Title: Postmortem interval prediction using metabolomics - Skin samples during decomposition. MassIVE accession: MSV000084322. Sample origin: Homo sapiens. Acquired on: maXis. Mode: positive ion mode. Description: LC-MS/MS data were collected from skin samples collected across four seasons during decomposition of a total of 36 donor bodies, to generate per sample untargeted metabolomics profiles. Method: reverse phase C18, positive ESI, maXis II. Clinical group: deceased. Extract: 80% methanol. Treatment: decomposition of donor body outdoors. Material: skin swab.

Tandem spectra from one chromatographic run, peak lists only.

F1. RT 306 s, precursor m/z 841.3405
mz,intensity
91.0450,7
169.0806,6
173.1306,6
194.0920,6
199.0753,6
221.1313,9
271.1494,6
277.0739,7
279.0508,6
279.1841,9
302.9521,6
324.0542,6
339.1655,6
351.1656,7
367.1543,6
387.2836,7
399.2158,7
409.1177,6
449.2444,6
481.2312,15
482.1770,10
525.2935,7
528.8571,6
529.3194,7
541.1680,6
541.2442,11
542.2531,7
601.2109,8
601.2648,10
662.2828,11
721.2856,8
722.3216,6
781.3156,29
782.3307,13
839.4399,6
841.3453,100

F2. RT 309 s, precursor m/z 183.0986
mz,intensity
107.0846,12
125.1357,19
136.1225,9
141.9592,10
158.9803,12
159.9632,7
165.0919,14
183.0962,100

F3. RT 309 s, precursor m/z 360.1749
mz,intensity
105.0149,13
105.0396,13
106.0348,7
152.1058,13
155.0866,11
163.0712,100
164.0633,9
167.1041,11
175.0711,13
175.1543,8
180.0686,12
189.0995,17
189.9219,3
207.1199,7
221.1109,11
228.1079,9
235.0974,11
250.1054,9
263.1308,10
269.0392,10
273.1532,9
275.1323,7
278.1245,7
320.1419,14
339.2162,18
340.2806,9
344.2220,9
360.1793,9

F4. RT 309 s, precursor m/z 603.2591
mz,intensity
155.1058,6
169.0567,6
179.0019,7
181.1297,6
189.1113,7
192.1091,5
193.1274,7
201.1390,6
227.1185,6
233.0742,7
237.0845,5
258.0805,6
259.0950,5
261.1100,24
262.1116,6
265.1530,5
285.0707,7
291.1945,9
324.1013,5
330.2098,6
337.1020,13
338.1337,5
353.2141,5
365.1333,100
365.1995,8
366.1414,22
367.1398,5
395.1580,7
409.0282,5
425.3448,6
489.3620,5
587.3680,6
600.2570,5
600.3125,5
601.2863,6
601.3884,8

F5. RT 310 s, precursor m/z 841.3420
mz,intensity
91.0532,9
141.0497,6
165.0819,6
173.1023,10
181.1031,8
183.1010,7
195.1003,7
197.1366,7
212.0872,8
215.1353,8
219.1346,9
232.1155,6
247.1495,8
268.1176,7
287.1358,8
293.1478,7
333.1674,11
337.2135,8
343.1286,7
352.3341,6
389.0189,7
392.1296,8
421.2090,6
454.3310,6
525.3110,8
577.2680,7
589.1859,7
601.2317,9
602.2415,7
721.2836,16
722.3288,7
781.2402,7
781.3274,22
782.3463,8
839.4213,10
841.3436,100

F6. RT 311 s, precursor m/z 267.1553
mz,intensity
105.0332,14
107.0880,18
119.0879,19
161.1117,13
163.1148,20
164.1076,11
165.1224,22
209.1072,13
209.1891,6
214.2615,4
224.0309,11
224.1982,14
230.2004,11
249.1143,15
250.1736,11
251.2287,12
263.1158,23
265.1417,21
267.1536,100

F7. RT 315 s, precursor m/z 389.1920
mz,intensity
92.0564,3
93.0614,4
138.0300,6
149.0214,6
159.0860,3
161.0883,6
172.9434,5
178.0604,4
179.1698,4
181.1602,3
215.0500,3
228.1257,4
233.0780,3
243.1606,5
269.1479,7
285.0642,5
294.9872,4
299.2659,4
309.2427,3
323.0489,4
323.0963,5
341.0709,3
341.1048,4
341.1382,8
342.1189,9
345.1577,3
345.2033,6
356.2662,3
359.1184,9
369.1731,3
369.2295,7
372.2185,4
387.1766,5
387.2421,8
387.2650,11
389.1932,100

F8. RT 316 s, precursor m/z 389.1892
mz,intensity
97.1047,4
107.0885,8
111.0406,5
149.0232,5
163.0700,6
191.1507,2
208.0693,6
222.2246,6
231.0877,4
267.0551,3
269.1187,5
272.9219,3
290.1672,4
324.1435,2
327.1575,3
341.1132,7
341.1394,7
342.0697,2
345.1760,4
354.2699,3
359.0883,3
359.1245,4
359.1471,4
360.1538,6
364.1249,3
369.2505,4
370.1814,3
382.0366,3
382.1299,3
387.1781,5
387.2437,7
387.2760,4
387.3011,7
389.1926,100

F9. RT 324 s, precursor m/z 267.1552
mz,intensity
133.1015,12
153.1323,13
193.1674,8
198.0042,12
210.1848,11
215.0241,7
236.1902,11
249.0483,14
249.1533,16
249.1962,17
250.1788,10
267.1552,100

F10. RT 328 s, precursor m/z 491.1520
mz,intensity
105.0328,47
149.0566,48
160.9920,51
162.0412,10
171.1213,11
178.9954,13
185.1384,12
197.0120,11
197.0575,12
197.0994,10
207.0328,10
231.0898,14
233.1845,12
238.0853,10
249.0384,20
250.0332,11
259.1137,13
268.0502,18
285.0608,24
293.2094,10
327.0335,11
334.0900,100
335.1679,12
355.2086,21
355.3394,10
369.1989,10
371.0744,32
372.0613,10
373.1856,11
373.2282,19
389.0930,19
445.3200,10
473.3930,10
474.9719,10
475.1017,71
476.1072,19

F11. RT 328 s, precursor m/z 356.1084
mz,intensity
81.0147,11
97.1017,11
105.0121,9
105.0324,22
133.1088,8
138.1113,9
149.0596,100
150.0727,6
161.9970,7
167.1069,7
168.1447,7
179.0676,8
179.1074,11
179.1755,7
181.0871,10
191.0556,7
214.1458,6
215.0193,26
242.1246,9
249.0292,11
261.2072,7
263.2352,7
265.8262,7
269.2689,10
285.0629,9
293.0556,7
311.0803,10
313.0706,7
313.1749,9
320.3772,6
322.2127,6
337.2354,7
338.2670,7
339.1941,9
339.2542,9
342.3039,7

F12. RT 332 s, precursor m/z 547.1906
mz,intensity
125.0939,2
161.0572,1
177.9624,1
231.0585,1
233.0762,11
234.0846,2
262.1104,1
262.1446,1
264.1654,1
269.1985,1
274.0672,1
277.0027,1
277.2128,2
311.1578,1
317.1404,2
335.0545,2
335.1900,1
337.1010,100
337.2399,2
337.2575,1
338.0440,2
338.1069,25
339.0685,2
339.1145,6
340.1296,2
355.1640,1
365.1438,2
401.2205,2
414.7024,1
444.2799,2
489.3146,1
503.3388,1
510.3998,1
545.1664,2
545.3201,7
545.3387,7

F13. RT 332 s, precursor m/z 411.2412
mz,intensity
85.0671,61
88.9002,58
91.0559,97
109.0722,79
109.0948,75
159.1220,66
171.0643,69
183.1088,82
184.1253,75
199.0222,88
241.1961,45
258.1839,42
269.1555,36
273.2638,76
277.0741,57
293.0755,87
323.2658,66
327.2627,49
330.0157,70
345.2603,27
350.2012,52
359.1564,48
369.1895,69
384.1536,100
389.1101,37
395.2379,45
395.3423,52
399.2583,79
409.0703,63
409.3280,57

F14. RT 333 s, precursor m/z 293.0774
mz,intensity
106.0378,52
121.1036,38
137.1329,41
149.0558,100
150.0591,32
154.8071,33
165.0766,49
181.1236,39
195.1434,67
209.0361,52
215.1305,30
223.1690,37
233.0712,31
235.1300,21
239.1481,36
267.0254,39
271.0821,35
275.1440,42
276.2682,21
277.2238,73
277.3435,13
287.1445,24
291.0790,47
291.1555,32
291.1976,55

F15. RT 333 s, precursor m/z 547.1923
mz,intensity
133.9648,2
135.1176,2
157.0770,2
175.0773,2
179.8542,2
195.1019,2
197.0500,2
197.1271,2
206.1565,2
213.0705,2
233.0787,20
234.0737,1
234.0910,2
267.0540,2
275.1916,2
279.1916,2
305.1664,1
327.1664,2
331.0633,1
336.9444,2
336.9895,2
337.0164,4
337.1035,100
338.1084,22
339.0261,1
339.1114,4
343.2018,1
353.2057,1
371.0691,2
532.3589,2
544.2914,2
545.1659,4
545.1996,1
545.2890,5
545.3282,6
545.3769,2

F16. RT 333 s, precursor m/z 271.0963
mz,intensity
99.0773,33
105.0051,28
105.0373,23
149.0352,24
149.0568,100
150.0663,35
179.0934,24
199.0773,16
212.1054,21
213.2133,22
217.1324,29
237.0469,23
239.1374,12
239.1835,23
249.0518,15
251.2005,14
253.2294,5
269.1298,31
269.2109,17

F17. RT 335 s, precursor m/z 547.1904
mz,intensity
93.0646,2
105.0329,6
141.1046,2
149.0460,3
189.0522,2
204.0737,2
205.1503,2
209.1526,2
216.1155,2
229.1047,2
232.9902,2
233.0780,16
233.1196,2
240.1366,2
261.1057,2
279.1544,2
286.1180,2
331.1621,2
336.9795,2
337.1028,100
338.1122,18
339.0357,2
339.2429,5
373.2295,2
377.2141,2
380.7113,3
391.2581,2
430.2688,2
432.2961,2
435.2785,2
491.2397,2
513.3270,2
527.3372,2
544.3598,2
545.3100,7
545.3550,6

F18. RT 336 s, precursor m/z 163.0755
mz,intensity
105.0335,75
106.0315,20
163.0718,100

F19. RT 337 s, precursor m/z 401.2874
mz,intensity
99.0699,4
160.9953,4
163.0427,3
191.0942,3
216.0207,6
237.0493,4
244.0790,4
345.2833,3
364.2987,2
367.1850,2
382.2756,3
399.0419,2
399.0763,3
399.1218,2
399.2972,2
401.2847,100

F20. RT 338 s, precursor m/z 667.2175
mz,intensity
123.1218,10
170.1178,9
197.0451,9
200.0639,10
233.0710,13
283.1637,13
295.2401,11
297.1451,9
299.2368,11
336.9129,12
337.1061,100
337.9430,12
338.1048,21
339.1128,20
351.1554,9
352.2153,12
353.0679,13
355.1461,14
357.1366,13
357.2199,9
369.2036,10
384.9718,9
387.0486,12
398.2485,9
405.0218,14
405.1790,9
406.1208,11
415.0783,9
439.2398,10
509.2155,9
539.3413,11
551.3137,11
665.2914,15
665.3453,16
665.4164,17
665.4441,18

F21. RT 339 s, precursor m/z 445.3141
mz,intensity
83.0867,9
97.1063,5
105.0278,8
127.0353,6
132.0998,5
133.0892,8
145.0994,9
163.0680,12
163.1102,12
179.0984,10
181.1078,9
191.1372,6
206.1503,5
209.1241,7
233.0793,22
249.1408,6
253.1325,6
265.1949,9
271.2042,6
289.1248,6
299.2045,8
311.0593,7
337.1193,5
338.0836,5
347.1862,8
348.2092,5
397.2764,5
400.2090,7
410.3136,8
417.1584,10
442.3429,5
443.2298,9
443.2966,5
443.3277,5
443.3616,7
445.3152,100

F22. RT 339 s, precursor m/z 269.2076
mz,intensity
83.0863,18
165.1150,12
179.0669,20
230.0868,17
233.1438,13
234.1975,12
235.1682,22
247.0953,13
250.9649,6
251.1961,16
252.2096,10
269.2061,100

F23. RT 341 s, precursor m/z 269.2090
mz,intensity
95.0480,77
99.0816,100
137.1353,84
178.1659,32
195.0549,48
195.1053,57
215.1864,51
251.2112,84
252.1797,59
253.1836,57
255.0143,28
267.1367,41
267.1593,52

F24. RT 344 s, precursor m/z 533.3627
mz,intensity
101.0590,3
117.0659,3
121.0698,3
130.0432,3
134.0741,2
135.1106,2
155.0818,2
177.1085,2
203.1328,2
205.1708,2
230.9144,2
245.0965,2
249.0289,3
261.1026,3
261.1251,2
267.1612,3
271.0591,2
293.1598,2
323.2059,3
337.0659,3
337.1068,6
348.1945,3
359.2249,2
365.1310,3
366.1436,2
373.1772,2
379.0998,2
415.2958,2
496.1745,2
501.3658,2
504.2781,2
510.4593,3
531.2046,4
531.3332,5
531.3679,6
533.3651,100

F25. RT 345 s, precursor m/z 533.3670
mz,intensity
89.0601,5
91.0302,6
119.0793,4
133.0361,3
149.0558,4
213.0535,3
233.0813,4
247.1338,4
249.1117,5
251.0951,4
259.0927,4
261.1078,4
262.1118,3
263.1333,4
281.7686,6
321.1506,3
331.1942,6
338.1039,3
342.1299,3
345.1743,3
365.1275,6
377.2304,3
382.2377,5
397.1919,6
433.2580,3
458.3601,4
462.1692,3
465.5705,3
502.3480,3
529.4555,3
530.2982,4
530.4072,4
531.3037,4
531.3513,5
531.3925,10
533.3658,100

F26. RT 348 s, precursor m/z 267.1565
mz,intensity
97.0979,58
127.0739,56
151.1139,65
153.1148,59
161.1247,33
175.1389,86
185.0965,56
194.1323,40
209.0874,46
231.1306,63
232.0658,51
248.2023,41
248.2385,53
249.1342,100
251.1209,38
251.1713,58
263.0787,45

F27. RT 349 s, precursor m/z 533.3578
mz,intensity
104.9838,6
105.0311,5
109.1067,5
113.0623,6
148.9765,5
149.0560,38
150.0613,14
175.1463,5
181.0881,5
193.0852,42
194.0502,6
194.0931,9
231.1316,5
234.0608,5
251.1527,5
261.1125,7
266.1440,6
307.0477,7
307.1195,48
308.0862,7
308.1227,5
324.1913,5
333.1476,6
337.1007,10
346.1550,6
351.1469,9
369.2280,6
371.1241,6
379.1059,5
486.2697,5
517.3110,6
517.3887,6
530.3277,5
531.2077,5
531.3438,11
533.3592,100

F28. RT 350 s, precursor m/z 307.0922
mz,intensity
105.0314,3
107.0827,1
109.0981,1
129.9406,1
149.0606,2
151.0625,1
163.0331,1
163.0733,14
164.0857,1
165.0848,1
167.1058,1
181.0491,1
186.0401,1
193.0821,1
193.1243,1
196.2398,1
206.1459,1
226.9318,1
237.1782,1
242.1876,1
249.1675,1
275.1162,1
281.0789,1
289.2326,2
291.1552,1
291.1989,2
291.2494,2
305.2066,1
307.0905,100

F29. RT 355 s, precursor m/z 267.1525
mz,intensity
95.0873,11
99.0761,12
111.1223,10
146.1073,7
153.0214,13
192.0743,11
231.1393,10
248.2238,6
249.1935,12
250.1558,6
250.1931,11
256.0957,9
267.1563,100

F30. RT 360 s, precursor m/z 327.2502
mz,intensity
95.0522,11
159.0762,9
173.0972,12
179.1247,13
185.0215,27
195.0403,7
245.2103,13
263.2392,8
271.2104,10
280.2621,9
281.2333,7
285.1508,10
286.2691,13
293.2037,7
307.2280,8
309.1077,12
317.1651,9
325.1899,12
325.2546,8
327.2456,100

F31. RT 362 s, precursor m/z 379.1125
mz,intensity
98.9876,6
105.0357,12
107.0803,6
113.0606,4
163.0721,100
163.1128,4
164.0762,13
165.0715,7
165.1549,1
237.1840,4
253.0909,4
267.0571,4
275.2044,2
279.1417,3
289.0931,4
295.2112,5
337.2163,3
351.1410,3
353.2005,3
359.2200,5
377.0367,5
377.1112,5
379.1102,87

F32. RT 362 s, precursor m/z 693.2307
mz,intensity
105.0349,9
117.0466,9
152.1090,8
163.0697,18
185.0821,10
189.1113,9
196.1000,8
199.1451,6
237.1094,6
245.1395,13
275.0774,9
291.1780,12
309.0859,7
309.1333,7
327.2130,6
335.2142,6
337.0958,100
337.2084,9
338.1115,54
347.1568,7
349.1882,9
361.1605,9
370.2563,8
371.1737,12
376.2532,6
378.1371,9
379.1044,46
379.2196,8
380.1255,13
385.2253,7
397.2476,8
535.2962,7
574.3004,6
649.3444,7
690.3839,10
691.4533,7

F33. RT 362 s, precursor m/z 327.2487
mz,intensity
160.1230,11
171.0061,10
181.1161,8
185.0231,14
211.1402,9
225.2186,12
241.0859,13
250.1490,5
265.2592,4
267.2657,11
271.1151,11
273.1402,15
284.0135,9
311.2449,8
324.9473,3
325.1899,17
325.6965,8
327.2442,100

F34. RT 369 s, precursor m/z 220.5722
mz,intensity
105.0366,33
106.0199,14
106.0373,9
130.9715,14
160.9792,13
163.0363,32
163.0741,100
164.0753,11
197.0121,19
202.1770,5

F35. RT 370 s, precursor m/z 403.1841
mz,intensity
105.0331,11
163.0151,3
163.0733,100
164.0784,10
165.0828,1
280.2325,1
343.1674,1
344.1580,1

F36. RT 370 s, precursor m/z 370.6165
mz,intensity
83.0740,10
92.0514,13
105.0038,4
105.0335,49
106.0362,7
126.0943,9
155.1315,6
163.0510,15
163.0752,100
165.0752,10
189.1237,9
196.9438,11
200.9845,11
211.0853,7
215.0579,10
227.1406,7
228.2045,9
235.0078,10
241.2232,9
269.2999,3
315.1361,10
316.9164,6
325.1250,11
354.2825,6
360.0212,8
368.1043,8
368.1436,29

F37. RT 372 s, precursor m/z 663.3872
mz,intensity
87.0428,2
89.0611,3
117.0826,2
121.0663,2
131.0629,3
133.0844,8
165.0887,2
175.0957,1
177.1080,5
191.1029,1
199.1180,3
211.1271,1
221.1346,4
247.2015,4
253.1406,1
255.1566,1
265.1522,1
271.1417,1
273.2157,1
291.2328,4
292.2241,2
303.2240,2
317.2118,1
317.2464,1
321.2376,4
327.1984,2
334.2001,1
335.2583,2
365.1326,100
366.1376,28
367.1394,4
481.2717,1
649.3912,1
661.3849,13
661.7983,1
663.3783,1

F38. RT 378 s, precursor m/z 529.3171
mz,intensity
85.1023,7
89.0622,4
121.0690,5
127.1078,4
131.0713,4
133.0840,10
155.0985,3
165.0924,4
166.0942,4
171.0957,3
171.1123,4
175.0971,4
177.1129,8
178.1167,5
209.1119,9
221.1202,4
227.1202,5
233.0802,5
241.1460,4
243.1552,3
247.1948,4
248.1988,3
272.1585,3
283.1768,4
291.2065,6
331.1761,3
371.2378,5
387.2329,9
407.1970,5
455.7448,6
466.2840,5
513.3224,6
526.8384,4
527.2791,3
527.3385,6
529.3144,100

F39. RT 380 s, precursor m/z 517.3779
mz,intensity
79.0559,4
85.1041,6
89.0615,5
121.0653,8
133.0796,12
133.0974,6
165.0851,4
168.1050,4
177.1146,12
203.1330,4
219.1840,5
237.1889,4
239.1289,4
240.1259,6
247.1595,6
247.2080,6
248.1827,5
251.1236,5
272.1580,5
291.2256,4
292.2121,4
296.6895,4
307.0742,5
309.1942,6
313.2900,4
337.2412,4
357.2323,5
363.0885,5
363.1721,4
377.2176,4
477.1376,5
507.2840,6
508.3181,4
514.2996,7
515.3504,12
517.3764,100

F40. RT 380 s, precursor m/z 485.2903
mz,intensity
105.0315,80
109.1028,57
121.0627,50
124.0620,45
125.1321,51
133.0817,63
149.0631,48
156.0995,73
169.1170,47
175.0533,60
175.0934,76
177.1188,100
184.1021,44
189.1092,55
197.0816,55
199.1124,59
203.1512,58
212.2270,59
219.0994,60
221.1243,67
235.1270,55
245.1382,42
248.2121,44
251.0712,52
283.1712,46
295.1914,50
311.0664,42
353.2262,49
376.2034,46
403.2303,54
441.2127,55
474.4832,43
481.1777,50
481.2573,45
482.1942,47
483.3049,76
